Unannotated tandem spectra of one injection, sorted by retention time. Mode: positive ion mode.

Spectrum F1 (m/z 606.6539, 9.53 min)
m/z,相対強度
267.2684,0.04
284.2888,0.03
284.3308,0.07
285.2962,0.03
296.3327,0.07
323.3298,0.04
326.3768,0.03
352.3918,0.06
604.6656,0.05
606.6549,1.00

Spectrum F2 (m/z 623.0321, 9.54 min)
m/z,相対強度
393.9693,0.20
413.9794,0.18
415.9723,0.24
455.9906,0.24
475.9925,0.31
477.9893,0.43
540.0057,1.00
558.0167,0.37
620.7071,0.47
623.0338,0.81

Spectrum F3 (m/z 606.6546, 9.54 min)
m/z,相対強度
267.2653,0.07
284.3325,0.05
296.3269,0.08
323.3423,0.05
324.3382,0.05
352.3880,0.07
439.2026,0.11
495.2682,0.11
551.3214,0.05
606.6572,1.00

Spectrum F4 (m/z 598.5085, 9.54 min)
m/z,相対強度
175.0851,0.03
273.1432,0.06
300.2893,0.02
311.3151,0.02
312.3328,0.03
340.3567,0.02
594.6735,0.05
595.6797,0.16
596.6735,0.04
598.5096,1.00

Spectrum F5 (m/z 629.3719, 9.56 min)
m/z,相対強度
105.0777,0.02
167.0730,0.01
203.0985,0.02
213.0634,0.01
294.2694,0.01
326.3752,0.02
442.2105,0.01
532.3723,0.01
627.5219,0.04
629.3724,1.00

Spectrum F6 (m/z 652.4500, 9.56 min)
m/z,相対強度
383.1390,0.13
439.2011,0.51
440.2005,0.08
495.2650,1.00
496.2679,0.36
551.3299,0.65
552.3323,0.17
607.3962,0.20
608.3892,0.10
649.7326,0.10

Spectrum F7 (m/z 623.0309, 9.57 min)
m/z,相対強度
393.9720,0.20
413.9782,0.20
455.9821,0.21
475.9945,0.21
477.9882,0.42
540.0060,1.00
541.0059,0.17
558.0170,0.30
620.7047,0.58
623.0333,0.93

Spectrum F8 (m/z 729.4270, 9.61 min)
m/z,相対強度
175.1127,0.04
201.1295,0.10
233.1539,0.20
234.1570,0.02
441.2185,0.11
442.2200,0.03
497.2785,1.00
498.2823,0.31
499.2852,0.05
729.4291,0.03

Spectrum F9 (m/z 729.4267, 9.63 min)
m/z,相対強度
175.1150,0.04
201.1284,0.13
202.1293,0.03
233.1538,0.22
234.1615,0.05
441.2162,0.10
442.2173,0.03
497.2791,1.00
498.2822,0.33
499.2873,0.04

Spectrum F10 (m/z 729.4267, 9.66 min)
m/z,相対強度
233.1634,0.33
283.2621,0.11
301.2069,0.07
317.2061,0.11
319.2264,0.15
441.2042,0.09
442.2206,0.07
497.2793,1.00
498.2795,0.40
519.4493,0.07

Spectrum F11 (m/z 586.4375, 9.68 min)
m/z,相対強度
342.2181,0.04
362.1863,0.18
418.2474,0.55
419.2552,0.15
474.3120,1.00
475.3159,0.35
476.3228,0.05
530.3742,0.39
531.3740,0.12
586.4341,0.09

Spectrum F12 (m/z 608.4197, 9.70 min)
m/z,相対強度
267.2683,0.11
284.2905,0.06
284.3333,0.03
287.1594,0.04
296.3304,0.15
323.3300,0.07
352.3934,0.11
591.6699,0.04
606.6537,1.00
608.4169,0.92

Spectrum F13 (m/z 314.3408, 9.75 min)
m/z,相対強度
128.1475,0.06
184.2083,0.14
210.1241,0.07
226.2523,0.08
245.2655,0.08
282.3143,1.00
283.3220,0.16
312.3262,0.07
312.3554,0.19
314.3405,0.16

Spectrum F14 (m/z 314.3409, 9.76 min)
m/z,相対強度
198.2286,0.06
212.2397,0.06
213.2388,0.07
213.2672,0.04
226.2519,0.21
244.2644,0.11
255.2924,0.05
268.2926,0.05
282.3138,1.00
283.3156,0.27

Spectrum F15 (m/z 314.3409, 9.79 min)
m/z,相対強度
95.0881,0.04
142.1895,0.06
198.2198,0.07
226.2534,0.16
227.2688,0.08
244.2620,0.06
282.3170,1.00
283.2885,0.05
283.3171,0.31
312.3641,0.04

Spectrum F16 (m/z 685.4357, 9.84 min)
m/z,相対強度
125.1049,0.04
157.0956,0.04
267.1820,0.04
326.3864,0.04
423.2066,0.04
497.2767,0.14
629.3782,0.10
630.3720,0.07
683.4637,0.04
685.4382,1.00

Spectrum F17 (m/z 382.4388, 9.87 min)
m/z,相対強度
160.0714,0.04
324.3619,0.04
340.3973,0.11
380.4200,0.26
382.4385,1.00

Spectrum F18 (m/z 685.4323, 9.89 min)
m/z,相対強度
109.1061,0.04
133.0897,0.03
307.2711,0.05
361.2458,0.05
423.2042,0.11
470.4135,0.03
629.3653,0.17
630.3776,0.04
682.6976,0.03
685.4360,1.00

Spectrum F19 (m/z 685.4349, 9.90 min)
m/z,相対強度
111.0779,0.04
251.1342,0.04
307.2628,0.05
423.2087,0.09
573.3198,0.13
574.3019,0.04
629.3730,0.17
630.3729,0.11
683.5585,0.05
685.4330,1.00

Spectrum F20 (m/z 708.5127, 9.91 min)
m/z,相対強度
300.3304,0.11
383.1352,0.12
439.2020,0.42
440.2033,0.19
495.2621,0.67
496.2677,0.19
551.3274,1.00
552.3341,0.35
607.3932,0.40
608.3870,0.23

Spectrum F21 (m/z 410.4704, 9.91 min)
m/z,相対強度
193.9940,0.05
272.3084,0.04
284.3281,0.05
351.2025,0.03
352.3991,0.09
392.4175,0.04
394.4449,0.12
395.4367,0.05
408.4227,0.06
410.4692,1.00

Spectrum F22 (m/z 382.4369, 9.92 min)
m/z,相対強度
98.0606,0.05
101.0842,0.04
269.1346,0.04
308.3308,0.03
338.3777,0.06
380.4198,0.20
382.4377,1.00

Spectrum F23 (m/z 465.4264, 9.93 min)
m/z,相対強度
114.1260,0.02
299.0623,0.02
310.2730,0.03
338.3769,0.16
339.3798,0.02
340.3863,0.12
356.3902,0.11
368.3799,0.02
425.4477,0.02
465.4271,1.00

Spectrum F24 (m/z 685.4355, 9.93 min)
m/z,相対強度
303.0194,0.03
307.2889,0.04
375.3075,0.05
423.2007,0.09
466.4315,0.04
573.3242,0.04
629.3759,0.17
630.3716,0.07
683.4337,0.04
685.4337,1.00

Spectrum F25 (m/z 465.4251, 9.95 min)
m/z,相対強度
141.0947,0.01
198.1976,0.01
203.1002,0.01
229.0396,0.01
297.2378,0.02
298.2412,0.01
338.3768,0.10
340.3918,0.05
356.3867,0.10
465.4262,1.00

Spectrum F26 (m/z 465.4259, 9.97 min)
m/z,相対強度
151.1532,0.01
154.1608,0.01
183.1765,0.01
255.1334,0.01
324.3626,0.02
338.3776,0.10
340.3950,0.05
356.3837,0.07
422.4367,0.01
465.4257,1.00

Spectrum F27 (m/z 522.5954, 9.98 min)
m/z,相対強度
128.0530,0.02
268.2975,0.05
270.2802,0.03
270.3135,0.08
282.3203,0.03
284.3201,0.04
296.3346,0.05
506.5694,0.02
520.5793,0.06
522.5949,1.00

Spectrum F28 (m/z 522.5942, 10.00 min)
m/z,相対強度
268.2973,0.05
270.3138,0.08
271.3193,0.05
272.2928,0.04
282.2739,0.05
282.3168,0.03
296.3290,0.04
297.3416,0.03
520.5759,0.05
522.5948,1.00

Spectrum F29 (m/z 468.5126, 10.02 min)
m/z,相対強度
324.3615,0.12
338.3766,0.84
339.3829,0.22
340.3918,0.30
356.3905,1.00
357.3913,0.39
465.4240,0.17
466.4342,0.24
466.4863,0.10
468.5121,0.19

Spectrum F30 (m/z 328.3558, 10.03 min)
m/z,相対強度
174.1823,0.09
216.2477,0.07
219.0648,0.06
229.0470,0.06
268.3029,0.08
282.3167,1.00
283.3219,0.37
284.3223,0.07
326.3780,0.21
328.3566,0.25

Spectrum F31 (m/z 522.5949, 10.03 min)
m/z,相対強度
256.2972,0.02
268.2929,0.06
270.3148,0.04
282.2732,0.02
282.3153,0.03
283.3191,0.02
296.3275,0.05
506.5468,0.02
520.5731,0.11
522.5942,1.00

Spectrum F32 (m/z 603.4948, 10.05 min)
m/z,相対強度
107.0136,0.01
125.1396,0.01
267.2723,0.02
284.2927,0.01
296.3214,0.01
323.3253,0.01
435.3137,0.02
601.4824,0.01
601.5446,0.02
603.4924,1.00

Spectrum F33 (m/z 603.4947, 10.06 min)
m/z,相対強度
95.0914,0.01
121.1064,0.01
151.1508,0.01
267.2648,0.02
284.2997,0.01
298.3409,0.01
323.3337,0.02
507.3539,0.01
601.4756,0.04
603.4955,1.00

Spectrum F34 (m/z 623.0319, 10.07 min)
m/z,相対強度
300.3230,0.32
393.9613,0.17
413.9704,0.16
455.9874,0.16
475.9927,0.20
477.9931,0.32
540.0058,0.68
558.0198,0.27
620.7086,1.00
623.0331,0.80

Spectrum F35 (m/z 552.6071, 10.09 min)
m/z,相対強度
267.2678,0.32
268.2730,0.10
284.3313,0.09
296.3295,0.64
297.3330,0.29
300.3236,0.15
356.3875,0.16
357.3964,0.10
550.6261,0.92
552.6045,1.00

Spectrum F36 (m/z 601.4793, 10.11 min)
m/z,相対強度
106.0723,0.08
124.0880,0.06
135.1153,0.07
203.1150,0.05
267.2775,0.05
326.3808,0.08
352.3761,0.05
598.4563,0.05
599.5456,0.09
601.4803,1.00

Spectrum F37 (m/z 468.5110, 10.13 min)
m/z,相対強度
310.3453,0.15
338.3745,0.93
339.3852,0.26
340.3920,0.56
341.3842,0.10
341.4071,0.09
356.3889,1.00
357.3917,0.24
466.5050,0.16
468.5100,0.33

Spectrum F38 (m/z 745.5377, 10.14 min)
m/z,相対強度
247.1304,0.10
317.2066,0.13
335.2167,0.14
433.3059,1.00
434.3080,0.30
451.3307,0.08
492.3214,0.18
505.3282,0.11
657.4488,0.35
658.4518,0.18

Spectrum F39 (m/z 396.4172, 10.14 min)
m/z,相対強度
98.0954,0.03
173.1376,0.03
266.2754,0.04
284.2973,0.06
284.3308,0.07
298.2947,0.04
326.3907,0.04
394.4045,0.04
394.4377,0.07
396.4163,1.00

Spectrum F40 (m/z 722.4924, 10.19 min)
m/z,相対強度
439.1993,0.12
495.2642,0.55
496.2668,0.15
551.3251,0.56
552.3320,0.17
607.3882,0.34
608.3937,0.13
663.4512,0.13
664.4542,0.09
685.4343,1.00

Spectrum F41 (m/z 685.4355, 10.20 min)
m/z,相対強度
685.4355,1.00

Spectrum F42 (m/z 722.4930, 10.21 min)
m/z,相対強度
439.2011,0.08
495.2651,0.48
496.2678,0.17
551.3280,0.61
552.3311,0.20
607.3912,0.41
608.3951,0.15
663.4569,0.16
664.4544,0.09
685.4340,1.00

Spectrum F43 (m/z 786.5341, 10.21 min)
m/z,相対強度
123.0965,0.14
124.0904,1.00
125.0852,0.19
495.2620,0.31
496.2696,0.10
551.3279,0.24
552.3289,0.11
607.3885,0.23
663.4586,0.12
664.4620,0.13

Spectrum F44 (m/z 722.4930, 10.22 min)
m/z,相対強度
439.2026,0.09
495.2645,0.44
496.2668,0.14
551.3286,0.45
552.3328,0.15
607.3907,0.32
608.3939,0.11
663.4556,0.17
664.4553,0.08
685.4371,1.00

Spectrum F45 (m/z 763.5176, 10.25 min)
m/z,相対強度
97.0814,0.02
98.0792,0.04
99.0968,0.03
101.0757,1.00
102.0810,0.10
102.1325,0.44
103.1362,0.04
184.0731,0.04
495.2594,0.02
552.3256,0.03

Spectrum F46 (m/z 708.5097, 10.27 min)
m/z,相対強度
439.2014,0.19
495.2638,1.00
496.2668,0.28
551.3259,0.98
552.3292,0.33
607.3898,0.70
608.3922,0.30
609.3989,0.06
663.4528,0.45
664.4550,0.20

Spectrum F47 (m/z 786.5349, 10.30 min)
m/z,相対強度
123.1011,0.08
124.0909,1.00
125.0892,0.18
184.0755,0.34
495.2621,0.21
496.2735,0.09
551.3324,0.25
607.3910,0.20
608.3943,0.10
663.4619,0.10

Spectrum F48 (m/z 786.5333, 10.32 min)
m/z,相対強度
123.0961,0.10
124.0915,1.00
125.0910,0.16
126.0908,0.08
184.0756,0.46
495.2603,0.08
496.2761,0.09
551.3387,0.16
607.4013,0.19
608.3936,0.12

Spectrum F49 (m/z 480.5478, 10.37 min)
m/z,相対強度
118.1268,0.03
282.3151,0.11
300.3232,0.03
312.3604,0.03
338.3801,0.05
341.4090,0.02
352.3866,0.04
356.3907,0.15
357.3919,0.04
480.5480,1.00

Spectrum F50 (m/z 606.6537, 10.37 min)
m/z,相対強度
267.2696,0.08
296.3234,0.05
323.3300,0.07
324.3355,0.04
326.3760,0.04
328.3584,0.04
352.3966,0.07
604.6391,0.04
604.6745,0.05
606.6534,1.00

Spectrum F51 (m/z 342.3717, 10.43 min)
m/z,相対強度
114.1347,0.16
198.2280,0.08
212.2339,0.10
254.2844,0.95
255.2861,0.16
272.2963,0.45
273.2961,0.12
282.3134,0.18
283.3204,0.09
340.3910,1.00

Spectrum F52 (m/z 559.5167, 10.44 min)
m/z,相対強度
128.1663,0.04
267.2646,0.04
316.1912,0.03
358.3912,0.03
359.1324,0.03
557.5624,0.04
559.5140,1.00

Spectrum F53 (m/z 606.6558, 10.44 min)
m/z,相対強度
267.2675,0.09
296.3400,0.06
323.3333,0.05
340.3920,0.04
352.3544,0.03
352.3914,0.04
590.6530,0.03
591.6672,0.03
604.6805,0.04
606.6558,1.00

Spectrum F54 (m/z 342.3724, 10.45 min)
m/z,相対強度
100.1184,0.06
127.1557,0.06
156.1738,0.06
212.2413,0.07
254.2854,1.00
255.2861,0.11
256.2987,0.11
272.2934,0.56
282.3094,0.12
340.3920,0.83

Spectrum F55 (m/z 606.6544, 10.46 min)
m/z,相対強度
267.2661,0.08
282.3157,0.04
296.3323,0.09
323.3278,0.06
328.3542,0.06
340.3930,0.03
352.3929,0.06
354.3704,0.03
604.6396,0.04
606.6558,1.00

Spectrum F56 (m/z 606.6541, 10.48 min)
m/z,相対強度
267.2690,0.12
284.2911,0.03
296.3311,0.16
298.3009,0.04
323.3360,0.05
352.3892,0.10
590.6591,0.04
604.6325,0.03
604.6640,0.06
606.6550,1.00

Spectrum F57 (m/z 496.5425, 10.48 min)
m/z,相対強度
121.0743,0.06
150.0905,0.06
212.2320,0.06
216.2325,0.11
282.3159,0.27
284.3260,0.15
300.3228,1.00
301.3270,0.14
494.5673,0.41
496.5382,0.18

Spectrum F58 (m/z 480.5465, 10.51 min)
m/z,相対強度
228.2679,0.03
282.3162,0.08
284.3289,0.05
300.3234,0.03
356.3501,0.02
356.3871,0.31
357.3876,0.09
358.3628,0.03
478.9679,0.03
480.5480,1.00

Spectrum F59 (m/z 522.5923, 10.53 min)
m/z,相対強度
268.3068,0.04
270.3142,0.08
298.2911,0.04
298.3149,0.04
310.3170,0.04
437.4037,0.03
504.5290,0.03
506.5612,0.04
520.5755,0.05
522.5866,1.00

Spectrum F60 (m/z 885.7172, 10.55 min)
m/z,相対強度
335.2162,0.25
449.2822,0.22
461.3633,0.48
573.4937,0.21
746.5972,0.20
797.6280,1.00
798.6284,0.57
867.7070,0.28
868.7134,0.27
885.7211,0.35

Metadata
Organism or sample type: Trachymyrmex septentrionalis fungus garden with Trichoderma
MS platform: impact
Extract: dichloromethane-methanol 2:1
Treatment: Trichoderma sp. JKS1921
Material: fungus garden
Data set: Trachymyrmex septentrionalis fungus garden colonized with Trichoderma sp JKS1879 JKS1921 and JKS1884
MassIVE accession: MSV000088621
